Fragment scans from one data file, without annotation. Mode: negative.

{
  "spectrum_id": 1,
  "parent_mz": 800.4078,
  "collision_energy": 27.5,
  "peakList": [[61.9883, 100]]
}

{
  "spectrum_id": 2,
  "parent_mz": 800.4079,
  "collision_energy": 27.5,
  "peakList": [[61.9883, 100]]
}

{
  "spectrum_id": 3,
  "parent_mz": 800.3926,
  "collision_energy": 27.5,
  "peakList": [[61.9884, 100]]
}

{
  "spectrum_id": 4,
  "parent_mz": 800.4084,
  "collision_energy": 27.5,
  "peakList": [[61.9883, 100]]
}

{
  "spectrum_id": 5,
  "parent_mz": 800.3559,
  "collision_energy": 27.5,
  "peakList": [[61.9884, 100]]
}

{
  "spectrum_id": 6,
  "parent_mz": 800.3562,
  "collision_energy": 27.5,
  "peakList": [[61.9884, 100]]
}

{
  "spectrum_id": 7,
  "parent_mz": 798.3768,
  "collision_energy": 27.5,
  "peakList": [[61.9883, 100]]
}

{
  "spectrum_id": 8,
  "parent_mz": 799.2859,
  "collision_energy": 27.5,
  "peakList": [[261.0801, 100], [96.9602, 98], [262.0835, 7]]
}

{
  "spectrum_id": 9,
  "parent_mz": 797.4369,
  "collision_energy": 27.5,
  "peakList": [[797.4369, 100], [80.9653, 98], [225.0076, 23], [94.9810, 21], [79.9574, 18], [164.9864, 14], [71.0139, 10], [152.9863, 8], [78.9860, 8], [134.9758, 7], [148.9915, 6], [125.0247, 5], [85.0297, 4], [106.9808, 4], [122.9759, 4], [101.0245, 3], [87.0088, 3]]
}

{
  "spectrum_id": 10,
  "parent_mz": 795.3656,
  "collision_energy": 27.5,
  "peakList": [[88.9882, 100], [60.9931, 18]]
}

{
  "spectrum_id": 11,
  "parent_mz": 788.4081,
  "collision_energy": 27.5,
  "peakList": [[61.9884, 100]]
}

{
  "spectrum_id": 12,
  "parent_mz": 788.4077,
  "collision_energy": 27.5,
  "peakList": [[61.9883, 100]]
}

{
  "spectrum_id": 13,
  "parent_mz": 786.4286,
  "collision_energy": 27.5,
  "peakList": [[61.9883, 100]]
}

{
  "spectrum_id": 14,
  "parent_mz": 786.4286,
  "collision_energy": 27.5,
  "peakList": [[61.9884, 100]]
}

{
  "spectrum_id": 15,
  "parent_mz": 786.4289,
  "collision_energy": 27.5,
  "peakList": [[61.9883, 100]]
}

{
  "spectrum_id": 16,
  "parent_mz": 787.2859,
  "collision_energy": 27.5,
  "peakList": [[96.9601, 100], [265.0750, 68], [185.1184, 7], [266.0781, 5], [115.0401, 3]]
}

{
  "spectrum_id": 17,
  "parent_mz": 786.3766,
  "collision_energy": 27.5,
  "peakList": [[61.9884, 100]]
}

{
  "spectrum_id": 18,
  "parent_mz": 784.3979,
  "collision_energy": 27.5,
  "peakList": [[61.9883, 100]]
}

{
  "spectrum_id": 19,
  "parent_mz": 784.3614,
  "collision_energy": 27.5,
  "peakList": [[61.9884, 100]]
}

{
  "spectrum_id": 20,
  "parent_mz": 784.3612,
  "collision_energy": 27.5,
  "peakList": [[61.9883, 100]]
}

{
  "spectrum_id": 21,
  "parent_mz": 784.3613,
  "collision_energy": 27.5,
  "peakList": [[61.9883, 100]]
}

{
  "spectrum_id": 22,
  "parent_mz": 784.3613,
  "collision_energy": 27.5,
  "peakList": [[61.9883, 100]]
}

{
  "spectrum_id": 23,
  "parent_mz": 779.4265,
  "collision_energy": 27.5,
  "peakList": [[779.4255, 100], [80.9653, 79], [225.0077, 22], [94.9809, 18], [164.9863, 14], [79.9574, 14], [71.0138, 9], [148.9914, 8], [78.9860, 7], [152.9865, 7], [134.9759, 6], [122.9759, 4], [509.1681, 4], [125.0247, 3], [85.0296, 3], [101.0245, 3], [106.9808, 3], [87.0086, 3], [97.0295, 3], [206.9965, 2]]
}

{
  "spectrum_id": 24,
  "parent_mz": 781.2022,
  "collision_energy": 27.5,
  "peakList": [[96.9696, 100], [78.9591, 46], [439.0854, 25]]
}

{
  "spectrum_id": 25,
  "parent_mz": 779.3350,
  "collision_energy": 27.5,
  "peakList": [[88.9881, 100], [60.9931, 18]]
}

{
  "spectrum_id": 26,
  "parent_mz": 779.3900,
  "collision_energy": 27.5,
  "peakList": [[779.3907, 100], [80.9653, 94], [225.0074, 32], [164.9863, 19], [94.9809, 18], [79.9574, 16], [71.0139, 10], [148.9915, 9], [152.9863, 8], [255.2331, 8], [134.9761, 7], [78.9861, 6], [197.1180, 5], [78.9592, 5], [122.9760, 4], [125.0246, 4], [106.9809, 4], [101.0246, 4], [85.0295, 3], [87.0089, 3], [206.9969, 3]]
}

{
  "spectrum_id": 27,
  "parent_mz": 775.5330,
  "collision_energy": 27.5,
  "peakList": [[61.9883, 100]]
}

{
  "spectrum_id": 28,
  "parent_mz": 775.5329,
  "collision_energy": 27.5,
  "peakList": [[61.9883, 100]]
}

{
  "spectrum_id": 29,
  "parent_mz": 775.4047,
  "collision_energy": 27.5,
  "peakList": [[209.1184, 100], [293.2126, 52], [775.4055, 30], [227.1292, 23], [253.0932, 12], [294.2164, 10], [445.2065, 7], [235.0819, 6], [210.1218, 6], [61.9883, 4], [275.2011, 4], [152.9955, 3]]
}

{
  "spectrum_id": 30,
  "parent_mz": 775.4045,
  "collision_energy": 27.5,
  "peakList": [[293.2125, 100], [209.1184, 75], [775.4066, 34], [253.0926, 26], [227.1299, 22], [294.2148, 11], [529.3032, 8], [61.9884, 7], [275.2023, 7], [78.9589, 7], [210.1218, 5], [503.9371, 5], [71.0137, 4], [87.0708, 4], [171.1019, 3]]
}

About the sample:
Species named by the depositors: Syzygium hancei
Acquired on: Q Exactive
Data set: Reference metabolome of Syzygium hancei, several tissues, redundant spectra removed
